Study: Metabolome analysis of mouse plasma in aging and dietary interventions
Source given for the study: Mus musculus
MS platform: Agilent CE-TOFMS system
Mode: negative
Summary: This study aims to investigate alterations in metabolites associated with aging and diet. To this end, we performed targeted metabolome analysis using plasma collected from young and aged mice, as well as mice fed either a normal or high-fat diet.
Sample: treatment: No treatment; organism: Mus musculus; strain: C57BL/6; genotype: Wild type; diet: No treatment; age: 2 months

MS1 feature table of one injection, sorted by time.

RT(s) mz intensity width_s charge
279 121.139 2.8e3 11 -
279 61.456 1.9e3 7 -
279 61.547 1.7e3 5 -
280 60.692 3.1e3 6 -
280 59.569 1.7e4 5 -
280 59.984 1.5e4 4 -
280 120.270 5.6e3 7 -
281 60.140 8.0e3 5 -
281 61.647 1.6e3 7 -
281 61.629 1.6e3 3 -
281 121.665 1.5e3 5 -
282 59.717 1.1e4 4 -
282 120.730 3.0e3 4 -
282 106.022 2.0e3 10 -
283 120.500 3.9e3 5 -
283 120.538 3.8e3 7 -
283 118.434 2.0e3 3 -
283 77.024 1.7e3 16 -
284 60.186 6.5e3 17 -
284 121.626 1.6e3 7 -
284 118.782 1.6e3 8 -
284 60.114 8.5e3 9 -
284 92.270 3.7e3 5 -
284 118.352 2.0e3 7 -
284 150.045 1.8e3 11 -
285 120.973 2.4e3 7 -
286 294.976 2.3e3 9 -
286 60.846 2.8e3 14 -
286 155.001 1.9e3 41 -
287 92.612 1.6e3 7 -
288 120.245 5.6e3 9 -
288 60.919 2.7e3 9 -
288 106.020 2.0e3 13 -
288 121.633 1.6e3 9 -
288 58.853 4.2e3 7 -
288 137.045 1.9e3 11 -
288 94.993 1.5e3 8 -
289 120.410 4.6e3 8 -
289 121.395 1.9e3 7 -
290 61.520 1.7e3 7 -
